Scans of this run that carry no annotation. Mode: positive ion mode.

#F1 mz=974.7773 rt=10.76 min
mz           height
=========================
856.6514     165
770.8430     153
702.8734     260
671.5220     156
669.1878     150
634.8771     380
567.8908     174
566.8887     419
498.8961     189
470.9867     153
430.9135     928
421.8913     156
393.0005     159
362.9387     785
294.9456     213
228.9536     147
226.9523     1000
216.9202     171

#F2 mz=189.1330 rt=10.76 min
mz           height
=========================
175.1285     119
174.1159     106
174.1052     121
173.1012     130
160.1132     123
160.0931     112
159.0956     121
152.1071     93
149.1210     1000
148.1114     114
146.0977     99
144.0769     97
137.0625     65
135.0988     229
134.0971     592
128.9612     80
117.0585     147
94.0705      69

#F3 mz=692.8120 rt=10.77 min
mz           height
=========================
623.4125     203
473.9065     184
422.8781     329
420.9040     258
420.8973     168
410.8540     174
404.9175     190
362.9184     365
352.8944     264
337.9306     168
311.2881     181
294.9443     235
284.9123     168
226.9521     1000
216.9282     442
200.9532     442
159.9672     213
129.9915     174

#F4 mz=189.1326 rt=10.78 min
mz           height
=========================
174.1289     113
174.1105     108
173.1074     201
172.1230     145
171.0906     161
161.1067     139
159.0922     159
150.1252     125
149.1189     306
148.1154     147
145.0913     170
135.0982     348
134.8924     45
134.0951     1000
129.0943     145
119.0738     139
106.9037     96

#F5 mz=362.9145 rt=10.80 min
mz           height
=========================
361.3749     85
359.0143     126
345.2421     95
345.2051     126
344.0561     78
333.1908     80
318.2750     133
315.1583     85
305.2218     131
275.1543     92
240.0542     100
230.0928     163
226.9515     194
191.0638     95
159.9655     168
158.9650     1000
90.9772      206

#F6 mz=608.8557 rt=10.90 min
mz           height
=========================
607.2786     116
583.8941     116
473.9188     118
446.8976     124
430.9053     113
406.9619     135
404.9188     154
362.9240     156
336.9299     1000
270.9867     188
265.9617     445
249.1510     124
226.9510     385
225.8950     188
219.0943     118
200.9523     600
197.9750     141
173.0800     137

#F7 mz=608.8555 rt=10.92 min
mz           height
=========================
605.4171     113
564.0181     98
475.0115     98
379.9102     104
362.9243     181
337.9287     100
336.9346     313
330.8884     119
320.8725     113
282.8867     102
270.9686     174
268.9687     200
268.9402     232
265.9857     111
243.9404     113
226.9551     540
200.9530     1000
158.9643     119

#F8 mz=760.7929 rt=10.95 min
mz           height
=========================
758.5822     138
676.7542     130
489.8669     126
430.9169     189
420.8868     169
404.9099     124
362.9307     179
354.8917     138
353.9058     141
353.8958     163
352.8992     442
294.9358     228
283.9414     110
282.9463     116
227.9542     110
226.9518     1000
216.9217     116
200.9534     155

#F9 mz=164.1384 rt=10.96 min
mz           height
=========================
149.1192     291
148.1120     217
147.0994     65
146.0971     170
135.1044     977
134.0964     1000
133.0744     67
122.0980     99
122.0806     72
121.0880     118
120.0811     246
119.0691     59
118.0636     52
117.0613     78
107.0724     139
106.0651     55
105.0554     60
91.0640      61

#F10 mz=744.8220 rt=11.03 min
mz           height
=========================
701.2738     142
676.4328     181
540.8925     365
508.2234     166
472.9060     491
469.9158     289
430.9105     151
415.9305     154
406.9725     160
404.9138     422
401.9388     190
362.9345     163
336.9261     265
294.9276     166
270.9855     175
226.9517     1000
200.9522     232
158.9602     199

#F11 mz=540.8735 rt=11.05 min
mz           height
=========================
475.4277     100
456.8665     106
422.8313     118
311.9375     98
295.1538     135
289.1297     137
268.9603     106
265.9660     100
226.9521     93
203.9900     100
202.0589     131
200.9526     1000
197.9792     214
158.9681     139
149.1344     110
135.0011     191
132.9865     174
129.9925     139

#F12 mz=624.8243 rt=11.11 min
mz           height
=========================
489.8878     210
459.8957     177
363.9368     168
355.8874     171
354.8960     174
352.8971     448
338.9660     180
336.9322     311
298.9197     189
294.9413     171
284.9184     338
270.9767     314
268.9667     198
227.9484     165
226.9516     1000
219.0588     174
218.9202     174
216.9233     204

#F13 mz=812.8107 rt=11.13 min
mz           height
=========================
608.8701     387
540.8971     219
537.9331     212
498.9169     245
472.9044     437
430.9290     195
406.9547     189
404.9272     314
401.9836     212
401.9519     245
362.9290     311
350.9536     202
336.9299     311
255.1286     185
226.9542     1000
158.9659     480
151.1343     351
150.1290     298

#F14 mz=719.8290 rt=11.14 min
mz           height
=========================
421.9119     164
379.9184     164
378.9237     377
363.9201     161
362.9300     433
336.9295     261
311.9312     224
309.9974     173
294.2798     161
270.9784     170
243.9487     317
227.9499     309
226.9535     1000
206.0507     153
200.9510     374
158.9655     275
153.0512     181
121.0606     173

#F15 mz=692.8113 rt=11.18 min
mz           height
=========================
690.5554     245
611.8906     253
515.9054     277
498.9114     364
488.8767     526
430.9181     265
422.8780     455
420.8926     613
362.9362     261
354.9364     225
352.8977     399
350.9509     245
336.9307     364
270.9825     273
227.9557     312
226.9521     1000
217.9539     237
216.9218     455

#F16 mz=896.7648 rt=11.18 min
mz           height
=========================
668.8401     156
608.9011     135
576.8492     125
558.8540     251
457.0049     125
430.9161     483
420.8892     228
399.2204     143
352.8949     202
294.9384     166
265.1111     128
251.1019     156
243.9383     235
242.9260     130
226.9536     1000
200.9589     169
158.9678     164
76.9459      164

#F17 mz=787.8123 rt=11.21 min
mz           height
=========================
602.8409     219
516.9133     185
515.9048     185
488.8095     264
472.8987     199
463.9312     199
446.9117     319
381.9195     202
378.9113     401
362.9265     202
311.9531     243
294.9416     284
265.1725     209
243.9398     356
226.9523     1000
191.0674     182
158.9667     229
135.0069     188

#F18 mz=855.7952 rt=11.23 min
mz           height
=========================
583.8757     161
516.7709     167
498.9018     193
472.9227     196
447.9054     231
446.8996     336
443.9174     158
430.9127     433
420.8750     170
401.9268     167
378.9037     161
362.9356     287
311.9333     354
310.9961     199
243.9356     266
235.1405     202
226.9496     1000
200.9571     175

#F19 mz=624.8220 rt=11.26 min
mz           height
=========================
621.4177     312
616.8497     194
610.8982     191
566.9043     217
550.9314     175
502.8682     217
488.8778     194
430.9109     338
420.8843     322
404.9327     233
355.0545     217
354.9056     191
353.9178     312
352.8997     315
226.9532     1000
216.9160     302
200.9543     169
158.9668     458

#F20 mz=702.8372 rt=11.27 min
mz           height
=========================
700.4806     38
608.8792     36
469.9289     36
431.8372     43
430.9145     157
400.0265     43
379.9336     38
362.9257     183
294.9364     133
242.9282     37
228.9565     35
227.9571     65
226.9527     1000
211.1668     38
159.9682     37
158.9669     123
129.9892     46
90.9760      41

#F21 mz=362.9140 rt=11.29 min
mz           height
=========================
345.2237     381
261.1359     219
241.0549     277
240.0565     355
232.0572     619
231.0630     232
230.0620     335
226.9540     542
173.0826     361
162.1542     142
158.9627     1000
148.1130     368
119.0086     335
90.9769      258

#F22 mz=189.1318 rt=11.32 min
mz           height
=========================
187.1206     137
174.1526     131
174.1238     161
173.1062     273
160.1130     99
159.0897     126
158.0973     129
156.0719     142
149.1205     528
148.1252     177
147.0855     139
146.0975     115
135.1028     139
134.0976     1000
121.0911     121
107.0869     161

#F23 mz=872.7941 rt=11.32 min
mz           height
=========================
838.8358     256
787.5245     189
694.8449     177
669.2178     186
634.8577     464
600.8272     164
566.8987     196
508.1349     167
464.9245     205
430.9235     353
404.9105     161
400.1894     155
394.8973     155
379.9159     183
362.9276     208
328.9001     170
226.9520     1000
223.9490     170

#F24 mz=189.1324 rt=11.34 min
mz           height
=========================
176.1093     127
175.1282     169
174.1300     131
174.1122     146
173.1114     79
171.1062     149
160.1180     114
159.0998     134
158.0921     107
149.1204     310
148.1130     119
146.0950     89
135.1019     186
134.0962     1000
131.0686     114
128.9654     109
106.9016     122
106.0657     151

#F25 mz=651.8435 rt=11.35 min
mz           height
=========================
638.8348     124
530.8494     115
491.8834     148
466.2511     130
407.3311     137
381.3036     117
378.9058     119
315.0099     135
311.9322     126
231.0871     112
230.9298     130
228.9561     124
227.9575     115
226.9499     1000
208.9484     128
197.9749     112
174.9307     128
158.9661     133

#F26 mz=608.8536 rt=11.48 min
mz           height
=========================
605.4975     82
464.3045     84
378.9128     81
362.9272     90
339.0484     100
336.9318     123
324.1510     73
270.9824     78
268.9421     81
265.9628     112
226.9550     210
202.9604     79
200.9536     1000
158.9875     95
158.9688     169
129.9894     137
125.1347     85
90.9773      75

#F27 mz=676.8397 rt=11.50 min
mz           height
=========================
634.8792     168
613.5640     165
582.8765     165
540.8940     257
474.9656     254
472.9053     257
447.9122     174
430.9056     227
404.9125     1000
401.9479     212
379.9055     201
362.9119     277
336.9330     920
307.2286     165
270.9753     330
265.9642     342
226.9525     566
200.9536     333

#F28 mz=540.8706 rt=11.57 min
mz           height
=========================
486.8435     112
471.3582     94
414.2656     100
391.1760     100
341.8859     100
306.9877     117
294.9492     102
269.9637     131
265.9550     108
252.8797     123
230.9333     135
226.9527     202
200.9533     1000
198.9958     92
197.9731     102
151.0780     100
135.0026     125
90.9789      112

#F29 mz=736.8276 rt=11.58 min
mz           height
=========================
634.8851     160
566.9011     160
502.7932     184
498.9032     175
462.8703     239
432.9174     148
430.9080     224
404.9312     196
395.9967     178
379.9532     187
379.9182     163
362.9306     607
310.9160     166
294.9357     148
278.0543     148
229.2458     148
228.9536     145
226.9510     1000

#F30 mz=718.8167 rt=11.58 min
mz           height
=========================
647.5596     167
513.4430     134
462.8805     163
447.9147     129
430.9148     209
420.8819     129
404.9215     148
379.9159     163
312.9405     155
311.0072     131
294.9389     231
243.9426     143
242.9263     235
227.9561     141
226.9519     1000
176.0674     146
135.0036     148
106.9491     126

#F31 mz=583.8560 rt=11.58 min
mz           height
=========================
580.8692     140
515.3884     154
462.8762     129
382.3054     131
336.9207     145
328.2476     162
268.9607     140
243.9392     207
242.9190     165
240.9811     162
228.9596     126
227.9599     137
226.9515     1000
225.1123     145
174.9369     148
173.0201     142
158.9646     123
135.0013     162

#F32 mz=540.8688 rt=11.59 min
mz           height
=========================
478.1885     144
437.2144     147
404.1895     137
351.1851     152
339.1453     134
286.3186     139
271.1130     142
268.9709     152
261.1399     139
243.9502     129
242.9341     134
226.9497     129
201.9661     142
200.9538     1000
158.9622     147
135.0017     244
132.9880     159
129.9885     356

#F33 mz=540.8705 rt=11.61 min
mz           height
=========================
378.9222     168
298.9343     147
287.0866     150
270.9785     145
265.9633     277
253.8808     165
249.1717     145
243.0184     156
226.9915     130
226.9526     208
222.9855     168
201.9587     272
200.9544     1000
200.9209     191
180.0722     136
158.9664     243
135.0033     168
129.9939     168

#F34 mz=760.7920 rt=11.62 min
mz           height
=========================
498.9098     181
447.2203     168
422.8868     394
418.9412     206
362.9215     330
352.9025     270
340.1882     168
337.1484     216
336.9277     416
294.9406     251
270.9732     222
226.9825     330
226.9521     1000
217.9268     165
216.9221     384
200.9576     263
158.9634     302
132.9902     235

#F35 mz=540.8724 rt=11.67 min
mz           height
=========================
539.2537     116
403.2003     125
337.1751     148
336.9412     139
282.2892     105
271.0612     151
270.9760     156
268.1334     116
230.9372     128
226.9535     253
221.9770     168
200.9537     1000
195.1023     145
179.0727     142
158.9630     182
135.0005     153
132.9861     136
129.9886     156

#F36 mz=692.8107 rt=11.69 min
mz           height
=========================
655.4208     162
405.9232     165
362.9548     156
362.9224     360
353.9198     322
352.9108     431
350.2788     168
336.9293     156
332.9008     165
267.9694     162
227.9609     159
226.9527     1000
218.9208     192
216.9246     428
200.9482     183
158.9683     528
140.9598     162
135.0013     174

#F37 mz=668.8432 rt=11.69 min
mz           height
=========================
542.4079     149
435.8873     152
430.9125     229
362.9304     387
339.1133     157
336.9326     182
326.9148     141
311.2950     155
310.9349     163
294.9352     276
283.2653     182
265.9696     249
248.1297     152
241.0985     168
226.9510     1000
200.9534     492
158.9655     262
123.0393     160

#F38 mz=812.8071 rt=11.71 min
mz           height
=========================
810.7025     171
676.8625     165
608.8710     471
542.9278     218
540.8973     193
472.9064     272
469.9265     339
430.9106     225
402.9356     193
362.9164     339
338.9481     177
294.9352     184
266.9732     184
265.9580     206
226.9547     1000
188.0281     187
158.9701     165
150.1288     247

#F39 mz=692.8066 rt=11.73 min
mz           height
=========================
690.5193     107
638.8360     107
474.9294     119
425.1349     101
420.9076     111
404.9148     101
352.9007     194
351.0577     103
338.9630     107
301.0160     103
287.8828     121
277.1026     144
270.9782     126
226.9531     1000
218.9211     101
216.9270     184
200.9474     172
158.9623     158

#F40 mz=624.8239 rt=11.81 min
mz           height
=========================
469.3446     236
405.9492     160
366.9294     193
362.9261     261
352.9038     187
300.9241     184
282.9150     175
255.1264     172
244.9778     156
230.1335     187
226.9530     1000
218.9155     276
216.9256     666
200.9508     267
158.9953     193
158.9655     316
135.0065     218
106.9537     178

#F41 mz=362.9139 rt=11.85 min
mz           height
=========================
361.2485     124
306.1631     119
240.0624     263
232.0584     164
231.0643     147
230.0597     249
228.0550     147
226.9512     232
215.0901     155
161.0167     189
159.9628     161
158.9673     1000
90.9755      232

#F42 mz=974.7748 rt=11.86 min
mz           height
=========================
734.7831     131
704.9840     125
702.8529     158
634.8760     285
567.8939     133
566.9050     383
499.9051     129
498.9041     367
431.9310     197
431.9255     160
430.9175     1000
309.1365     316
294.9448     137
228.9598     119
226.9548     312
200.9506     209
197.0894     127
158.9676     184

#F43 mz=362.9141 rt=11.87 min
mz           height
=========================
361.1690     90
347.1586     148
346.2507     96
317.1915     85
304.2544     140
293.1042     110
241.0625     183
240.0562     110
232.0643     96
230.0631     227
226.9546     225
212.0537     159
161.0167     148
158.9653     1000
90.9791      288

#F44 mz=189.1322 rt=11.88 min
mz           height
=========================
174.1192     97
173.1051     114
159.1007     114
158.0981     74
151.8354     64
151.1520     42
150.1232     136
149.1200     225
147.9492     72
147.0887     112
135.1036     106
134.1638     36
134.0978     1000
133.0894     110
132.9609     89
108.9034     100
106.0664     114

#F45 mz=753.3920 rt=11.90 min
mz           height
=========================
712.5012     112
711.3776     175
710.3900     324
709.4326     118
709.3814     149
687.4268     232
686.4365     606
685.4351     1000
608.8665     129
566.8912     114
537.8999     131
430.9244     127
402.9428     116
270.9725     147
265.9630     138
175.0316     127
158.9617     442
103.0120     109

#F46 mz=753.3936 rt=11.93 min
mz           height
=========================
712.3885     269
711.3862     278
710.3635     172
688.4347     298
687.4368     415
686.4463     406
685.4366     1000
625.8666     184
556.8826     199
462.8777     175
412.8456     181
401.9448     225
354.8876     175
352.9015     161
226.9572     459
221.1237     155
216.9200     152
197.9759     155

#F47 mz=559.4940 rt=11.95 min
mz           height
=========================
557.3772     207
557.1452     211
492.2828     216
491.3295     216
366.8982     313
359.1440     207
271.0510     216
269.1605     252
228.9481     216
226.9520     1000
219.0627     216
218.9253     407
216.9235     313
200.9605     317
164.9341     207
158.9642     329
134.9993     203
90.9772      240

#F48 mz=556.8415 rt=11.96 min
mz           height
=========================
554.3584     136
375.9420     108
367.8938     144
366.9248     103
358.1415     113
348.8881     115
327.1388     126
307.1593     141
298.9176     133
294.9396     123
285.1045     136
271.2771     126
226.9513     1000
218.9220     141
216.9233     156
200.9556     113
197.9730     200
90.9810      138

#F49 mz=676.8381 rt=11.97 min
mz           height
=========================
610.4971     161
610.3643     153
541.8806     150
463.1211     139
404.9171     273
362.9341     193
336.9263     265
310.9270     131
294.9439     271
270.9739     534
265.9612     584
226.9521     866
205.0380     139
200.9523     1000
174.9419     131
158.9616     139
130.9601     134
125.0232     156

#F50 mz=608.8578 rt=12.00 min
mz           height
=========================
605.8577     106
605.3974     83
401.1895     88
364.2601     91
362.9411     86
339.0618     84
336.9281     215
270.9890     104
268.9556     88
265.9630     236
249.1652     89
226.9519     258
200.9522     1000
158.9644     133
155.1782     83
135.0009     88
123.0945     83
54.9916      89

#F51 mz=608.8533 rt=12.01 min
mz           height
=========================
606.8270     104
606.3711     171
540.8921     93
483.2045     89
397.2245     95
381.3112     114
362.9188     123
336.9263     213
325.3256     123
281.1017     146
268.9334     157
249.1082     114
227.0748     91
226.9537     166
200.9536     1000
174.9464     123
135.0079     98
132.9852     104

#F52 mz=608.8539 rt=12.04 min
mz           height
=========================
606.8975     167
605.5206     146
479.2333     169
437.2766     151
431.9122     164
404.9160     466
402.9499     156
337.9323     164
336.9300     862
270.9749     270
265.9627     302
251.1075     167
249.1543     190
242.0359     190
226.9527     426
201.9575     167
200.9533     1000
158.9665     228

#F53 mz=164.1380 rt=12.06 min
mz           height
=========================
151.0955     56
150.1210     58
149.1212     202
148.1129     156
137.0791     74
136.1046     90
135.1047     1000
134.1232     50
134.0976     776
133.0903     52
132.0763     58
123.0971     53
122.0967     66
121.0887     44
120.0822     116
117.0693     65
107.0740     61
106.0634     74

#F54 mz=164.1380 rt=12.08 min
mz           height
=========================
150.1185     62
149.1223     219
148.1103     138
147.0981     63
146.0806     66
136.1075     134
135.1057     1000
134.0978     604
134.0276     43
133.0754     54
122.0936     48
121.0887     174
120.0815     193
119.0894     68
119.0612     50
107.0853     45
106.0580     47
104.0549     79

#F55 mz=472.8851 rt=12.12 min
mz           height
=========================
471.3570     305
471.2274     167
362.9123     190
351.2509     161
336.9281     180
271.9088     187
270.9776     219
268.9322     174
266.9956     203
265.9625     167
226.9540     421
218.9291     215
202.9893     190
200.9517     1000
157.9745     158
146.0805     212
135.0038     199
106.9509     196

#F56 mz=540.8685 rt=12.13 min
mz           height
=========================
539.3478     159
539.2600     162
381.1950     174
339.1495     153
337.0016     226
275.1247     174
243.9401     171
242.9838     150
226.9493     297
223.1396     150
222.9583     171
213.1174     177
204.0582     168
200.9539     1000
158.9654     309
135.0072     333
132.9831     190
129.9855     284

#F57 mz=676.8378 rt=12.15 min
mz           height
=========================
582.8661     180
498.8871     174
490.9489     149
474.9564     200
472.8997     354
410.9184     146
404.9184     834
401.9489     191
362.9303     637
347.0050     149
336.9301     1000
294.9340     146
265.9715     171
265.1782     186
226.9537     588
200.9512     363
175.1285     169
135.0082     151

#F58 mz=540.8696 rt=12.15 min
mz           height
=========================
510.8936     203
395.1773     142
361.1220     137
298.9134     111
284.2878     127
272.0016     116
271.0536     129
270.9792     192
243.9436     106
236.1368     134
227.9639     137
221.0726     165
209.0869     132
200.9530     1000
164.9336     106
158.9619     172
135.0026     283
129.9878     276

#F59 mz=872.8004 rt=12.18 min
mz           height
=========================
770.8844     205
689.3427     183
634.8716     173
601.5546     167
600.8470     164
598.9119     202
498.9014     394
430.9167     779
396.8955     211
394.8948     192
381.2873     230
362.9272     656
294.9378     366
265.9641     315
263.1242     161
226.9523     1000
198.9536     167
158.9670     205

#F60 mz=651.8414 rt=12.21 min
mz           height
=========================
649.4392     142
532.8710     134
516.4564     132
501.8799     132
441.3023     134
362.9166     189
311.9300     134
311.1448     145
307.1662     132
247.1312     134
244.9772     161
242.9322     271
228.9601     129
226.9514     1000
200.9522     171
158.9651     279
152.0486     134
107.9685     145

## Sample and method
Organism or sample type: Acropora yongei
Instrument: maXis
Study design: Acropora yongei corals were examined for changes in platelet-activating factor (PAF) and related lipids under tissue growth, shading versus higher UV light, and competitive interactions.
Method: C18 UPLC, positive ESI, maXis Q-TOF
Extract: 70% methanol
Material: coral tissue extract
Study: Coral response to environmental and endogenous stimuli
